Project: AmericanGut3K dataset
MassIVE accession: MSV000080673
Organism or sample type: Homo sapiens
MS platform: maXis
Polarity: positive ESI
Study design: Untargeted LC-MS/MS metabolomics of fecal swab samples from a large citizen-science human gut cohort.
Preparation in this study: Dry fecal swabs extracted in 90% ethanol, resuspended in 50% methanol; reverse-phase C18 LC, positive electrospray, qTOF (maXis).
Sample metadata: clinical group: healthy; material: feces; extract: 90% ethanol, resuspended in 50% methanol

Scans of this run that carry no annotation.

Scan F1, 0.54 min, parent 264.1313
# mass	Intensity
86.0963	6.6
128.1056	7.5
131.0580	13.2
182.1192	5.3
200.1276	54.1
201.1299	8.3
218.1371	18.8
228.1232	18.8
246.1337	100.0
247.1358	11.8

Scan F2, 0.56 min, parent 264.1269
# mass	Intensity
86.0965	5.5
131.0565	10.4
182.1163	8.5
200.1271	55.4
201.1285	9.7
218.1379	20.3
228.1219	18.2
246.1329	100.0
247.1356	17.1

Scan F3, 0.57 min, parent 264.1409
# mass	Intensity
128.1054	5.1
131.0574	8.5
132.1003	4.8
200.1286	47.5
201.1301	5.2
218.1389	19.0
228.1232	23.3
246.1332	100.0
247.1359	16.4
264.1431	26.3

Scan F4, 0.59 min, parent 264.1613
# mass	Intensity
86.0963	4.5
131.0558	6.1
182.1180	6.3
200.1281	53.5
201.1316	5.0
218.1379	10.9
228.1219	19.4
246.1334	100.0
247.1357	15.8

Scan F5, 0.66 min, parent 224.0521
# mass	Intensity
97.9674	7.8
116.0454	5.7
128.9624	6.6
134.0606	9.9
161.9523	6.3
162.0550	100.0
164.0602	5.4
166.0669	11.1
172.9495	6.6
201.0062	8.7
203.8799	5.7
206.0464	33.0
215.0827	9.0

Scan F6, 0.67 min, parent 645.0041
# mass	Intensity
153.0353	22.1
200.0300	21.1
229.0843	20.0
239.0428	32.6
301.0020	38.9
335.9908	24.2
406.8643	29.5
452.8497	24.2
453.0140	22.1
473.8981	24.2
477.5528	24.2
485.9621	16.8
486.9124	58.9
487.8737	20.0
498.9456	16.8
503.5744	29.5
503.9884	25.3
508.0980	29.5
512.8706	27.4
513.5789	29.5
524.9556	20.0
526.7338	20.0
529.9915	24.2
533.1700	27.4
536.0031	44.2
568.2219	20.0
575.9474	23.2
584.9247	33.7
627.8467	25.3
643.2385	100.0
644.9997	67.4

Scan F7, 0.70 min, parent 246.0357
# mass	Intensity
84.0461	8.5
85.0314	6.0
87.0295	7.3
89.0716	6.9
106.0288	6.9
115.0401	6.0
118.0860	11.2
124.0830	5.4
130.0531	10.0
136.9365	9.4
155.9772	7.9
158.0967	11.5
173.0862	9.1
175.0906	6.0
184.1030	7.3
200.1282	21.1
202.0974	8.2
204.9472	6.3
210.1222	5.7
216.1407	8.2
228.1182	6.6
233.0210	7.9
237.9099	10.0
246.0360	100.0

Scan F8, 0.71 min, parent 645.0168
# mass	Intensity
191.0401	14.1
307.0245	17.9
334.4085	21.8
344.1018	17.3
381.1320	14.7
393.0848	10.3
409.0870	14.7
410.4121	13.5
416.4961	19.2
418.9858	10.3
427.1494	14.1
441.9388	23.7
447.0578	19.2
456.1617	19.2
469.4855	19.9
504.0381	13.5
518.4469	17.3
537.9958	14.1
555.1243	14.7
587.9178	16.0
643.2292	15.4
645.0077	100.0

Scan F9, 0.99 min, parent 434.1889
# mass	Intensity
126.9705	5.3
159.0549	4.0
183.9387	4.7
190.9329	4.2
193.9613	5.6
196.1401	6.5
215.0887	4.2
219.0260	8.5
225.1734	4.0
264.1264	6.5
281.1895	4.2
296.8185	5.3
307.9051	5.6
308.2080	6.9
322.9841	3.8
323.1548	6.7
323.2425	8.7
346.9554	4.0
353.9964	6.2
358.2335	4.9
362.0456	4.2
363.2319	5.8
374.1794	7.1
378.0146	6.2
384.8065	6.2
393.1685	4.7
394.1763	3.6
419.1336	4.0
429.8468	5.3
434.1906	100.0

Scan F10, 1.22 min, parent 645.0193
# mass	Intensity
295.2253	27.2
356.7925	13.6
385.9756	28.6
391.1479	15.0
414.1363	21.4
439.1705	13.6
472.9708	15.0
513.0503	13.6
519.5379	22.9
526.5389	16.4
535.9160	19.3
543.4357	18.6
568.0328	15.0
580.1278	23.6
586.9089	12.9
616.9406	17.1
622.0203	17.9
642.4025	21.4
643.2513	100.0

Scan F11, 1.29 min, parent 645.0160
# mass	Intensity
115.0353	19.3
237.1430	18.5
263.0365	15.6
312.9514	15.6
374.9476	29.6
413.9712	24.4
434.9731	17.8
444.0992	17.0
469.8778	11.9
477.5655	23.7
490.8860	24.4
493.4121	14.8
496.0242	20.0
514.8571	12.6
528.9846	17.0
555.8642	14.8
558.8011	16.3
568.1765	18.5
584.2111	15.6
586.4014	14.8
589.4580	17.8
603.0260	15.6
622.0316	11.9
625.2334	20.7
625.3278	13.3
643.2455	100.0
645.0091	78.5

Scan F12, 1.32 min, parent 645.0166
# mass	Intensity
163.1508	16.3
273.9312	24.5
346.9324	17.3
358.0126	26.5
364.1874	18.4
423.1423	19.4
424.9651	32.6
433.8007	28.6
460.0402	24.5
485.5385	27.5
494.9604	18.4
507.9001	23.5
510.6998	24.5
531.0211	34.7
534.1083	16.3
554.8987	27.5
557.1420	18.4
595.3611	18.4
600.7896	16.3
614.9125	21.4
622.0353	18.4
629.9974	35.7
643.1998	21.4
643.2503	100.0
645.0195	49.0

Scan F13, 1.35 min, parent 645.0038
# mass	Intensity
268.9400	11.2
270.8422	13.7
320.8416	15.5
350.9967	19.9
366.1104	15.5
413.3170	15.5
437.4257	14.3
448.9316	14.9
454.9390	13.7
465.1578	18.0
470.8195	22.4
482.1824	9.9
483.9569	10.6
490.9933	12.4
506.9544	11.8
525.0798	11.2
540.9030	19.3
546.3639	15.5
555.0538	13.7
563.0103	18.0
609.9852	12.4
625.9731	19.3
637.0809	16.8
643.2438	100.0
645.0118	47.8

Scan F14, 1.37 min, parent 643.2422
# mass	Intensity
139.0362	21.8
189.0066	20.4
204.0906	23.2
251.0282	19.0
297.9824	25.3
303.9539	27.5
311.9493	11.3
316.9955	27.5
330.1115	23.9
401.7813	23.2
407.1853	14.1
423.1102	16.2
454.0298	18.3
466.9682	23.2
512.1509	28.9
523.1931	14.1
585.9238	14.1
597.1012	14.1
602.1531	12.7
610.9014	11.3
618.9703	12.0
641.0034	20.4
643.2411	100.0

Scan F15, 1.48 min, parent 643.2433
# mass	Intensity
156.9834	20.8
228.9147	15.0
238.0367	25.8
249.0782	18.3
324.1110	29.2
327.2294	15.0
330.1031	21.7
359.0319	19.2
377.0719	15.8
413.4326	15.0
423.1486	20.8
424.8565	15.0
439.8837	15.0
461.5291	25.0
474.0887	18.3
517.9717	17.5
554.0024	22.5
581.8925	20.0
643.2440	100.0

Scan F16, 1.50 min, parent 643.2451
# mass	Intensity
140.9958	44.0
198.8844	32.0
234.9004	24.0
282.0625	21.3
292.8696	36.0
310.8882	22.7
337.2024	32.0
338.9242	24.0
412.7473	26.7
414.4297	54.7
418.8925	32.0
420.8604	37.3
431.0339	32.0
450.8351	30.7
497.5449	26.7
528.0986	36.0
540.0718	46.7
563.4511	29.3
623.0512	56.0
641.0046	48.0
643.2366	100.0

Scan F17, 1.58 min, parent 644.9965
# mass	Intensity
131.0022	16.0
239.0887	16.0
253.1140	18.0
397.1211	14.0
415.0718	12.7
462.4474	16.7
465.3456	21.3
505.4550	22.7
509.9547	12.7
518.9086	16.7
524.5954	14.0
525.9506	11.3
556.0658	28.7
556.2968	18.0
583.2251	10.7
639.4252	11.3
643.2457	100.0
643.3412	16.0
644.9987	20.7

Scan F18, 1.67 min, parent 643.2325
# mass	Intensity
131.0020	58.3
144.0717	94.4
266.7851	55.5
369.2059	63.9
374.9919	52.8
389.8317	100.0
415.7968	97.2
417.9557	86.1
423.1406	69.4
463.1756	97.2
525.9331	44.4
548.8712	61.1
574.0517	66.6
576.6770	52.8
584.8891	50.0
602.0231	97.2
626.2242	55.5

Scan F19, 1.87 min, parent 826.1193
# mass	Intensity
118.0526	6.6
170.0610	5.7
188.0725	23.9
189.0748	7.6
200.1226	6.1
203.0034	5.2
205.0933	11.6
206.0939	5.0
207.1040	6.6
230.8356	4.0
247.9341	4.3
248.9202	4.5
290.8746	5.2
290.9142	4.7
309.0068	4.3
402.9761	5.4
428.0685	7.6
457.9750	4.5
473.9726	4.3
474.7383	4.3
478.9029	5.2
509.7560	5.0
558.0193	5.7
606.0173	5.4
607.0298	7.8
614.5252	8.0
622.0303	100.0
623.0259	14.4
623.5221	4.5
625.1556	6.6
626.8718	5.0
664.8291	4.3
669.9963	4.3
709.0107	4.7
716.7612	6.6
765.7020	6.1

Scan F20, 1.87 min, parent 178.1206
# mass	Intensity
119.0476	27.5
132.0983	2.4
132.9771	4.0
136.9274	2.9
140.9949	3.2
149.0139	10.2
150.1085	2.9
152.0141	4.5
154.0305	4.2
158.9664	4.8
171.9378	4.4
178.1219	100.0

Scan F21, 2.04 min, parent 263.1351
# mass	Intensity
261.1308	100.0
263.1365	27.4

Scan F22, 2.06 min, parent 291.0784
# mass	Intensity
151.0213	4.3
157.0738	5.4
177.0405	4.6
178.0453	6.9
182.0854	7.1
195.0594	12.2
205.0132	5.4
207.0533	18.1
220.0833	8.4
224.0795	7.4
231.0874	19.4
232.0043	9.9
239.0488	7.4
249.0349	11.0
262.9475	5.6
265.0934	11.0
274.0809	12.2
288.9122	7.7
289.0476	12.8
289.0878	100.0

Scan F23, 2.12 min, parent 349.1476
# mass	Intensity
77.0393	6.0
87.0425	10.4
203.0771	6.6
206.9951	5.4
211.0300	6.3
221.1373	6.9
231.0385	7.5
246.1107	5.4
246.9972	7.8
252.9440	10.2
254.0376	6.0
259.1188	5.4
275.1089	8.7
277.9843	7.8
288.1179	6.0
305.9304	8.1
320.1109	6.3
324.0802	7.5
327.0556	7.2
330.1625	10.2
349.1477	100.0

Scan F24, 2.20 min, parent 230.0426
# mass	Intensity
143.0175	7.3
149.0581	7.6
159.0960	6.3
171.0963	5.4
195.1443	10.0
204.0443	8.2
206.1033	8.5
207.0307	5.7
230.0458	100.0

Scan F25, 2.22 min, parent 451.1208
# mass	Intensity
122.0266	4.3
123.1040	6.3
143.0719	3.7
169.0200	4.9
187.1019	4.9
190.0547	4.9
195.0537	5.3
197.1249	4.3
230.0348	3.7
243.9482	5.5
254.0899	6.1
282.0296	4.7
295.1749	6.1
300.0388	6.5
302.0317	3.5
329.8804	7.1
331.1802	10.2
332.1902	8.4
335.1353	4.7
357.0690	7.3
361.0239	4.5
363.0288	4.3
369.0606	4.7
371.1599	4.5
393.0688	3.1
393.8002	5.7
403.3001	6.1
451.1206	100.0

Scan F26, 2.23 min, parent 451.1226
# mass	Intensity
132.0625	5.3
134.1592	3.5
148.1120	9.1
221.0676	3.5
239.0931	5.1
247.0123	4.5
252.0235	3.7
269.0073	4.7
297.0945	6.2
300.1141	4.3
317.0755	6.6
323.0350	6.4
327.3725	3.3
331.1731	16.5
332.1639	4.3
372.1656	4.9
373.1328	5.8
376.4609	3.9
377.2602	3.7
385.8243	5.3
392.9807	4.1
413.2630	4.5
449.0939	4.5
451.1227	100.0

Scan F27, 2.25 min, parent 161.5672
# mass	Intensity
83.0444	12.5
97.0130	10.6
100.0256	10.6
100.9903	9.9
108.0458	10.3
113.0360	25.5
117.0358	12.5
118.9758	14.4
119.0018	17.5
126.0462	33.5
130.0451	11.8
135.0454	17.1
137.0546	11.0
139.9816	12.9
140.0512	14.8
145.0198	20.2
147.0129	11.8
148.0573	100.0

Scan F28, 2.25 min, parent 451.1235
# mass	Intensity
153.0874	7.3
184.0803	4.6
207.0575	7.0
239.0850	7.0
240.1302	6.0
273.0665	4.3
283.1917	6.8
287.0916	4.9
288.9249	4.9
293.0945	7.3
295.9023	6.2
298.9178	11.9
313.2050	6.0
341.0818	6.0
358.0909	6.0
377.0108	4.9
381.0537	4.6
386.9589	6.8
424.0849	7.3
433.1139	4.6
449.1250	12.5
451.1187	100.0

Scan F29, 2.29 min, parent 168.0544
# mass	Intensity
84.9585	4.0
86.9739	0.8
102.9692	1.5
117.0398	1.4
119.0029	1.0
125.0363	1.1
125.9665	2.4
126.0428	9.9
132.9795	0.7
133.0152	1.1
135.0593	1.5
139.0514	13.9
143.9989	1.8
146.0384	2.5
148.0587	3.4
149.9533	1.1
150.9389	0.8
151.0377	0.8
160.0310	0.7
161.0156	0.9
168.0542	100.0

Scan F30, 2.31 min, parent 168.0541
# mass	Intensity
113.0365	2.7
114.9724	2.7
117.0377	4.1
125.9792	3.1
126.0406	23.8
135.0496	7.9
138.9091	3.4
139.0510	12.2
140.0340	3.3
141.0488	3.9
143.0015	3.1
143.9940	3.0
148.0570	8.4
149.0141	2.8
149.0959	5.0
150.0612	2.1
151.0972	2.8
155.0502	8.0
159.0283	3.0
168.0539	100.0

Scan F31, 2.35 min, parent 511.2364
# mass	Intensity
117.0664	5.4
145.0484	6.4
160.9317	5.0
161.1607	8.5
163.9707	8.3
191.0734	7.2
201.0762	5.2
227.1243	4.8
250.0474	4.8
283.1164	4.8
304.8495	6.2
309.1208	4.5
316.0757	8.5
322.0708	6.2
327.0555	6.4
349.1840	25.8
350.1917	9.5
351.1813	6.4
369.1656	5.6
383.0520	6.0
386.4487	5.4
388.3046	6.4
398.0877	4.8
401.1042	4.5
409.1298	4.5
414.5031	5.6
415.1570	5.8
423.2484	7.8
440.0551	4.5
462.1056	5.6
493.2163	5.4
495.2041	5.0
508.2795	5.2
509.1648	53.9
509.3280	6.0
511.2359	100.0

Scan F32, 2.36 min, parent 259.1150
# mass	Intensity
84.9583	4.6
98.9732	5.6
132.0976	6.5
144.0591	5.6
149.0122	4.2
155.9762	3.1
171.0291	4.0
189.0456	4.0
195.0931	3.6
207.0602	4.0
217.1011	4.6
225.1566	3.6
235.0419	15.1
253.0616	10.5
259.1132	100.0

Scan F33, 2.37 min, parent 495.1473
# mass	Intensity
99.0822	3.7
167.0178	2.6
173.0793	3.0
192.9936	3.5
214.0899	3.3
222.0855	3.0
228.1255	2.0
237.0744	3.5
239.0836	2.6
248.9730	2.2
309.1314	2.2
309.1687	3.0
320.9500	2.8
327.1476	2.8
331.1529	2.3
351.1217	2.2
358.0783	2.2
365.1258	2.2
366.1327	2.8
367.2071	4.2
375.2029	15.7
376.2009	5.6
393.1784	2.7
393.9196	3.5
396.9745	2.6
407.0846	2.8
416.1455	3.0
416.4471	2.0
435.1291	2.8
435.2613	2.3
451.9645	2.8
453.1177	2.3
471.1995	5.1
473.7887	5.9
493.1323	9.8
495.1494	100.0

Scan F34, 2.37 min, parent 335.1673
# mass	Intensity
192.0464	6.1
206.1088	8.1
211.0766	5.2
226.9983	9.7
228.2006	8.4
231.0940	12.0
234.1142	6.1
246.9203	8.7
249.0027	7.4
249.7756	8.1
257.1218	8.4
259.0302	10.4
276.0539	10.4
285.0613	6.1
303.1121	6.8
303.1411	58.6
304.1437	6.1
306.0706	7.1
310.0421	9.7
316.1252	12.3
318.1912	9.1
333.1012	7.4
335.1675	100.0

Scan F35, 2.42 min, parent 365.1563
# mass	Intensity
363.1616	100.0
365.1561	79.0

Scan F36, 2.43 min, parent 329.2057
# mass	Intensity
89.0590	100.0
90.0625	5.4
133.0854	99.5
134.0891	10.2
177.1115	39.2
178.1156	6.4
221.1379	8.9
239.1475	7.4
283.1744	8.4
327.2007	88.8

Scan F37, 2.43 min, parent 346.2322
# mass	Intensity
89.0592	39.1
133.0855	40.5
134.0887	4.3
177.1119	16.7
327.2012	100.0
328.2039	28.8
329.2067	4.1
344.2272	4.9

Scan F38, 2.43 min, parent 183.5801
# mass	Intensity
89.0596	4.4
95.0266	4.6
100.9899	6.5
126.0429	10.7
139.0511	32.1
145.0144	4.3
148.0647	10.5
159.9684	12.1
160.0541	5.9
161.0094	4.0
161.0642	100.0
163.0285	31.7
181.0371	16.1

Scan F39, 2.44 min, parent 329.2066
# mass	Intensity
89.0592	82.8
90.0624	4.8
133.0853	100.0
134.0890	10.9
177.1117	41.3
178.1151	6.7
221.1374	8.4
239.1478	7.1
283.1738	6.8
327.2009	92.5
329.2059	4.3

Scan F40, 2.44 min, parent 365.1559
# mass	Intensity
305.1552	8.5
363.1618	100.0
365.1572	34.4
